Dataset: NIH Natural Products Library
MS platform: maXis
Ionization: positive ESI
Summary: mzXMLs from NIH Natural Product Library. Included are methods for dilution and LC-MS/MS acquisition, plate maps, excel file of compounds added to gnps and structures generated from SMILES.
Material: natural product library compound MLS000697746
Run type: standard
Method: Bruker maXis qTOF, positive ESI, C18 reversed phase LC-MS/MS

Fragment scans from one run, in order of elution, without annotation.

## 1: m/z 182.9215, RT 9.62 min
ProductMz, I
97.9715, 100.0
113.9645, 54.2
98.9706, 52.1
119.9592, 47.9
139.9607, 43.6
141.9590, 42.6
128.9410, 41.5
100.9322, 38.3
118.9433, 38.3
115.9818, 37.2
158.9717, 37.2
114.9317, 36.2
126.9734, 34.0
98.8755, 25.5
145.9139, 20.2

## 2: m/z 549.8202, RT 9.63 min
ProductMz, I
115.9608, 100.0
453.9540, 64.5
113.9651, 62.9
133.9690, 54.8
185.8205, 45.2
299.9609, 45.2
319.9378, 43.6
184.9506, 41.9
407.1360, 41.1
296.2805, 40.3
335.8517, 40.3
201.8696, 38.7
134.0278, 37.9
459.2872, 37.9
137.9898, 37.1
491.3314, 37.1
258.9613, 36.3
320.9171, 35.5
397.7295, 35.5
525.9657, 35.5
198.1289, 34.7
385.2075, 34.7

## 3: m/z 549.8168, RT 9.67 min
ProductMz, I
115.9605, 100.0
453.9621, 41.7
376.7733, 30.3
435.3376, 28.4
248.9171, 27.5
341.8304, 27.5
265.9480, 27.0
116.9590, 26.5
432.7502, 25.1
474.0811, 23.2
394.7301, 22.8
495.2385, 22.8
490.0127, 22.3
222.9568, 21.8
225.0479, 21.8
246.9240, 21.8
368.9565, 21.3
113.9681, 20.8
395.8183, 20.8
188.0025, 20.4
467.0954, 20.4
541.9557, 20.4

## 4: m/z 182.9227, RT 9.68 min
ProductMz, I
97.9687, 100.0
118.9432, 37.7
131.9823, 28.9
100.9344, 22.5
155.0587, 20.8
139.9276, 20.1
130.9612, 17.6
131.0012, 16.6
101.9467, 16.2
95.9857, 15.8
128.9535, 15.5
115.9808, 14.4
130.9453, 14.4
156.9529, 13.4
99.9391, 12.7
113.9735, 11.6
129.9826, 10.6
131.0627, 6.7

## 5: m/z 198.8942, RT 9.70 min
ProductMz, I
174.9815, 100.0
116.9804, 67.8
156.9802, 67.8
138.9526, 65.6
131.9760, 61.1
126.9552, 51.1
119.9960, 50.0
127.0674, 47.8
115.9794, 45.6
117.9316, 45.6
102.9478, 42.2
150.9155, 38.9
158.9463, 38.9
119.9590, 33.3
112.9515, 32.2
113.9819, 32.2
140.8401, 25.6
127.0831, 22.2
127.0517, 10.0

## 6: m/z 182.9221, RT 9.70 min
ProductMz, I
97.9684, 100.0
113.9624, 75.3
118.9410, 54.4
130.9737, 43.7
98.9605, 31.0
128.9340, 30.4
140.9488, 28.5
141.9595, 28.5
148.9719, 28.5
100.9299, 27.2
122.9485, 25.3
169.0795, 22.8
101.9526, 21.5
126.9844, 21.5
116.9696, 20.9
155.8799, 20.9
159.9717, 20.9
128.9504, 19.6

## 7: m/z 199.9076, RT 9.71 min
ProductMz, I
115.9780, 100.0
131.9723, 57.8
137.9686, 47.4
101.9546, 45.7
135.9439, 44.8
157.9567, 44.0
141.9693, 39.6
113.9636, 38.8
136.9442, 37.9
130.9669, 37.1
194.9033, 36.2
170.9584, 34.5
166.8869, 33.6
169.0769, 33.6
148.9829, 32.8
120.9660, 28.4
130.9897, 25.9
170.0851, 24.1
161.9007, 4.3

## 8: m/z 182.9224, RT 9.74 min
ProductMz, I
113.9629, 100.0
125.9661, 76.6
97.9683, 52.2
131.9707, 46.9
118.9421, 44.1
98.9622, 43.2
129.9441, 40.6
156.9754, 39.6
130.9648, 35.1
140.9489, 32.4
141.9454, 29.7

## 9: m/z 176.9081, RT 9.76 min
ProductMz, I
120.9529, 100.0
101.9527, 63.3
112.9516, 43.9
156.9554, 43.9
130.8896, 40.8
118.0636, 36.7
113.9613, 31.6
131.9711, 21.4

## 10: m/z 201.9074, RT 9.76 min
ProductMz, I
101.9527, 100.0
131.9345, 63.3
117.9339, 62.2
149.0097, 62.2
131.9736, 58.9
157.0003, 56.7
160.8970, 56.7
189.8737, 55.6
125.9606, 54.4
116.0052, 53.3
143.9731, 50.0
144.9369, 48.9
115.9783, 47.8
113.9650, 44.4
130.9647, 43.3
178.9291, 42.2
112.9579, 36.7
183.8693, 36.7
150.8936, 35.5
151.1553, 33.3
126.9665, 30.0
121.9465, 18.9

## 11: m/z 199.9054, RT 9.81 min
ProductMz, I
138.9546, 100.0
156.9653, 98.9
129.9576, 53.8
143.1144, 53.8
131.9734, 50.5
140.9583, 47.3
147.9644, 47.3
115.9773, 44.1
107.9527, 43.0
112.9516, 43.0
174.9879, 43.0
135.9492, 39.8
114.9273, 38.7
106.9954, 37.6
120.9551, 36.5
148.9757, 32.3
130.9875, 29.0
125.9682, 26.9
162.0857, 5.4

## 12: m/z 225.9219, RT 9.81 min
ProductMz, I
104.9588, 100.0
174.9816, 60.9
177.9162, 56.5
184.9731, 56.5
155.9919, 52.2
168.9270, 52.2
202.0730, 51.1
116.9482, 50.0
145.9353, 47.8
118.9410, 45.7
141.0576, 45.7
116.9675, 43.5
149.9026, 41.3
100.9324, 40.2
138.9569, 40.2
166.9590, 40.2
97.9711, 38.0
148.9392, 35.9
137.9639, 31.5
140.9796, 29.3
156.9703, 26.1
121.9509, 21.7
